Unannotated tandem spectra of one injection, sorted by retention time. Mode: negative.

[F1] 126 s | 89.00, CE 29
87.77 <11%>
88.75 <100%>

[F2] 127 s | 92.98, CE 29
73.05 <1%>
73.90 <1%>
92.84 <100%>

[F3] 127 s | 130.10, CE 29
84.73 <3%>
85.91 <1%>
129.97 <100%>

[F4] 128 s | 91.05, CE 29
75.98 <1%>
90.73 <100%>

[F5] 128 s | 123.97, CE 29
61.75 <100%>
78.42 <4%>
79.67 <71%>
92.00 <1%>
103.69 <3%>
104.81 <7%>
105.75 <2%>
123.77 <20%>

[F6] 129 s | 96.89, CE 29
52.71 <2%>
96.73 <100%>

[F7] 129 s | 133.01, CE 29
132.95 <100%>

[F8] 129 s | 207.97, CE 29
118.86 <4%>
119.84 <19%>
121.00 <9%>
144.89 <4%>
145.95 <8%>
147.03 <2%>
163.99 <100%>
165.04 <2%>
176.98 <1%>
188.90 <4%>
189.94 <7%>
191.04 <2%>
208.00 <1%>

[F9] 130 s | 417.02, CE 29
207.20 <1%>
208.03 <100%>

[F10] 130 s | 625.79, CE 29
206.42 <3%>
208.06 <6%>
225.05 <1%>
306.23 <1%>
346.32 <2%>
361.94 <2%>
367.33 <4%>
414.36 <58%>
415.18 <100%>
416.34 <48%>
417.29 <5%>
433.30 <2%>
467.36 <1%>
478.47 <2%>
490.22 <3%>
528.03 <1%>
549.18 <3%>
581.59 <4%>
593.38 <3%>
604.41 <4%>
607.51 <2%>
609.19 <3%>

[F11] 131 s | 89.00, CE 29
87.95 <22%>
88.82 <100%>

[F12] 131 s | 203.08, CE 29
115.88 <28%>
117.00 <2%>
141.96 <9%>
158.92 <100%>
160.01 <7%>
172.94 <3%>
185.95 <10%>
202.95 <2%>

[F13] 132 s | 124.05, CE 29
59.80 <1%>
61.60 <100%>
79.18 <19%>
79.81 <57%>
91.80 <1%>
92.80 <1%>
103.85 <4%>
104.83 <6%>
105.70 <1%>
123.98 <18%>

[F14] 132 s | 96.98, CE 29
52.75 <2%>
96.77 <100%>

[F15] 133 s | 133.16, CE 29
131.86 <2%>
132.95 <100%>

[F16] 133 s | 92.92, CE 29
60.91 <1%>
61.91 <1%>
72.99 <1%>
92.76 <100%>

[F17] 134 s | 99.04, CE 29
52.97 <1%>
54.72 <3%>
98.75 <100%>

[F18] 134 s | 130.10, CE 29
56.86 <1%>
84.68 <3%>
85.76 <1%>
129.93 <100%>

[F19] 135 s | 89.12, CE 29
88.01 <22%>
88.78 <100%>

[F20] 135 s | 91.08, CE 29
89.90 <21%>
90.74 <100%>

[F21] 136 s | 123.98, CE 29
59.66 <2%>
61.74 <100%>
78.20 <3%>
78.88 <2%>
79.49 <61%>
90.72 <1%>
91.87 <2%>
92.82 <2%>
103.85 <4%>
104.79 <11%>
105.96 <2%>
123.91 <17%>

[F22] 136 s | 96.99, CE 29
52.72 <2%>
96.68 <100%>

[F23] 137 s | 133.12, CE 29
132.84 <100%>

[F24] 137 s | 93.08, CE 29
91.95 <18%>
92.81 <100%>

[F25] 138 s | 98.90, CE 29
54.75 <4%>
98.79 <100%>

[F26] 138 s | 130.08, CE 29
56.76 <1%>
84.77 <3%>
85.69 <2%>
100.90 <1%>
110.86 <1%>
111.86 <1%>
112.90 <1%>
129.85 <100%>

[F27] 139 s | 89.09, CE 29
87.76 <14%>
88.72 <100%>

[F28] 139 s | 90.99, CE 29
70.89 <1%>
75.98 <1%>
90.77 <100%>

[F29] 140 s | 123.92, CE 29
61.77 <100%>
79.49 <68%>
91.92 <2%>
92.85 <1%>
103.86 <5%>
104.85 <5%>
123.80 <16%>

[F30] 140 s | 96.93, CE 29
52.79 <3%>
96.75 <100%>

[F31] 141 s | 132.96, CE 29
132.96 <100%>

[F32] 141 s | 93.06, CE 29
73.95 <1%>
92.81 <100%>

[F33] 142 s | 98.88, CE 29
54.75 <4%>
65.88 <1%>
98.66 <100%>

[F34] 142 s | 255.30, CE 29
89.02 <4%>
96.92 <4%>
112.92 <3%>
120.65 <3%>
135.87 <3%>
153.16 <6%>
165.97 <4%>
167.20 <12%>
172.90 <6%>
180.90 <7%>
193.23 <10%>
197.40 <5%>
199.30 <5%>
210.27 <12%>
211.17 <38%>
212.24 <8%>
222.81 <9%>
223.94 <3%>
225.02 <13%>
227.01 <12%>
229.06 <11%>
232.06 <6%>
236.65 <6%>
237.27 <43%>
238.18 <5%>
242.00 <2%>
244.87 <2%>
255.29 <100%>

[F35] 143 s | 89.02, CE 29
75.89 <1%>
88.81 <100%>

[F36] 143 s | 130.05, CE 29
56.84 <1%>
84.81 <3%>
85.97 <1%>
100.86 <1%>
110.85 <1%>
112.98 <2%>
129.97 <100%>

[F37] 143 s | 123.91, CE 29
61.69 <100%>
79.07 <13%>
79.81 <59%>
92.01 <3%>
92.92 <2%>
103.87 <3%>
104.89 <7%>
105.92 <1%>
123.82 <14%>

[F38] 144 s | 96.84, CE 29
52.70 <3%>
96.70 <100%>

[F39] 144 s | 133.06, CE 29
131.97 <3%>
132.97 <100%>

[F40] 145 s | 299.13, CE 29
86.77 <2%>
88.83 <30%>
97.03 <1%>
98.95 <1%>
100.82 <15%>
106.58 <1%>
112.77 <37%>
118.80 <60%>
124.76 <7%>
130.83 <18%>
142.93 <51%>
148.95 <10%>
160.91 <34%>
178.75 <100%>
224.94 <1%>
237.20 <3%>
253.18 <1%>
255.06 <2%>
256.16 <1%>
266.94 <1%>
280.62 <3%>
281.35 <2%>
282.05 <1%>
283.14 <2%>
284.02 <3%>

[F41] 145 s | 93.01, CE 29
62.01 <1%>
72.88 <1%>
92.67 <100%>

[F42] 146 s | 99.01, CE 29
54.75 <4%>
98.74 <100%>

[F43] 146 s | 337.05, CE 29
162.86 <8%>
172.94 <12%>
190.87 <100%>

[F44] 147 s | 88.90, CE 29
59.07 <1%>
71.00 <1%>
76.09 <1%>
88.69 <100%>

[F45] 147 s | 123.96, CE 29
59.88 <1%>
61.64 <100%>
78.59 <4%>
79.60 <72%>
90.83 <1%>
91.89 <2%>
92.85 <2%>
103.83 <5%>
104.78 <9%>
105.89 <1%>
123.89 <16%>

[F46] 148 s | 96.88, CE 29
52.80 <2%>
96.76 <100%>

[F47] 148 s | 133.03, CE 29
132.94 <100%>

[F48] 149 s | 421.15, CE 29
277.07 <100%>
278.04 <3%>
319.03 <3%>

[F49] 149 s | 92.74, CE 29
63.91 <1%>
72.06 <1%>
73.82 <1%>
92.75 <100%>

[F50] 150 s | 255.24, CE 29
82.80 <3%>
121.67 <7%>
156.57 <3%>
165.08 <4%>
179.13 <3%>
180.98 <5%>
182.20 <4%>
193.45 <4%>
206.93 <13%>
210.23 <6%>
211.06 <35%>
212.22 <12%>
218.21 <2%>
219.13 <3%>
222.03 <100%>
223.03 <16%>
224.21 <10%>
225.10 <10%>
229.00 <7%>
231.95 <34%>
232.96 <16%>
234.10 <5%>
236.21 <22%>
237.12 <76%>
238.16 <33%>
240.77 <29%>
241.94 <4%>
255.22 <99%>

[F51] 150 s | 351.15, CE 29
100.94 <1%>
112.85 <10%>
174.93 <3%>
230.91 <7%>
241.11 <2%>
242.13 <2%>
243.06 <3%>
248.92 <100%>
250.07 <10%>
267.14 <3%>
291.04 <2%>
333.16 <24%>
334.31 <2%>

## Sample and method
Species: Nicotiana tabacum
Sample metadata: material: leaf; strain: White Burley; method: LC-MS negative ion mode, Thermo LTQ
Study: M-CMV infected Nicotiana tabacum
